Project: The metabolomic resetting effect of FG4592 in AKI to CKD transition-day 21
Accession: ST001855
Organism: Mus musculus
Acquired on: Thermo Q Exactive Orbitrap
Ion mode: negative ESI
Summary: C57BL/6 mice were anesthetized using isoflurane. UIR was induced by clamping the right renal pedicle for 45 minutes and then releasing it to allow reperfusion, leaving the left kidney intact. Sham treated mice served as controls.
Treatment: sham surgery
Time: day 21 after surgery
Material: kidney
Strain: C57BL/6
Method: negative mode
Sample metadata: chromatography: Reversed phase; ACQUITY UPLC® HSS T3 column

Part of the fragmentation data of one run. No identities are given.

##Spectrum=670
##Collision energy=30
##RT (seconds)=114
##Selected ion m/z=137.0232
m/z, rel_int
92.0490, 5
93.0331, 100
93.0442, 52
94.0284, 11
94.0363, 6
108.0438, 2
137.0231, 39
END

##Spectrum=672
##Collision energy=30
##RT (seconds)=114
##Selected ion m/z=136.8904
m/z, rel_int
92.0489, 3
93.0331, 59
93.0443, 27
94.0281, 5
108.0439, 2
136.8905, 100
END

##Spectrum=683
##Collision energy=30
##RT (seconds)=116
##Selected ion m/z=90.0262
m/z, rel_int
59.0124, 14
71.0123, 26
87.0072, 19
90.0263, 100
END

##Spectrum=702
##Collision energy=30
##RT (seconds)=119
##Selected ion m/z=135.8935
m/z, rel_int
65.0129, 2
75.0070, 5
92.0239, 100
92.0493, 11
93.0272, 10
93.0330, 47
93.0443, 17
99.9242, 3
108.0442, 11
135.8936, 72
END

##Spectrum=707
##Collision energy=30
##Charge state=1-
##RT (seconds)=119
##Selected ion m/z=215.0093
m/z, rel_int
97.9626, 1
131.0813, 6
150.8660, 1
173.0919, 8
173.1052, 3
215.0094, 100
END

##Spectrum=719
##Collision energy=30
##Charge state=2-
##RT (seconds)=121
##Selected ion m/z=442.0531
m/z, rel_int
71.9896, 3
74.0054, 77
78.9575, 100
96.9679, 10
108.0636, 3
134.0462, 24
141.7790, 3
158.9241, 12
180.1203, 3
331.0125, 3
339.0780, 3
371.0504, 9
408.0126, 15
419.0453, 10
426.0258, 4
685.8104, 3
702.7614, 3
718.1113, 3
END

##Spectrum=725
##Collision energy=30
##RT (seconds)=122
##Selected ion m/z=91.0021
m/z, rel_int
52.5556, 100
END

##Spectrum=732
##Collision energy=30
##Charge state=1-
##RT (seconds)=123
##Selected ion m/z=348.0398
m/z, rel_int
75.0070, 7
84.9415, 12
99.9241, 55
113.0223, 11
115.9193, 100
116.9270, 52
120.9953, 10
128.9318, 14
151.0249, 41
196.0658, 8
200.0022, 67
201.9717, 7
202.2415, 9
211.0011, 40
215.1032, 43
261.0924, 11
268.0286, 31
309.0085, 9
END

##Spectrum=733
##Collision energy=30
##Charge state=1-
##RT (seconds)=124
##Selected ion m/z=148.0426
m/z, rel_int
59.0123, 3
60.9738, 6
63.9609, 1
70.0283, 2
72.9916, 1
75.0074, 1
100.0390, 48
101.0425, 1
120.0653, 3
121.0283, 1
129.0179, 1
134.0223, 1
148.0426, 100
END

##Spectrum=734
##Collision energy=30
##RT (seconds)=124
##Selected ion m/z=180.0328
m/z, rel_int
72.0075, 29
74.0232, 3
93.0331, 24
106.0410, 3
107.0489, 2
119.0488, 39
136.0755, 2
163.0390, 100
164.0423, 5
180.0327, 8
END

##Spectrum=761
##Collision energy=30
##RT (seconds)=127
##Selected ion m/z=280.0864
m/z, rel_int
61.9868, 14
101.0225, 6
110.0234, 28
111.0186, 51
112.0215, 4
115.9197, 3
140.0336, 5
148.0425, 20
152.0339, 9
153.0289, 10
200.0559, 45
201.0587, 8
243.0623, 100
244.0658, 22
END

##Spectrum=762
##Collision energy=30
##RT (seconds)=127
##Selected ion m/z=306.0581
m/z, rel_int
61.9868, 100
END
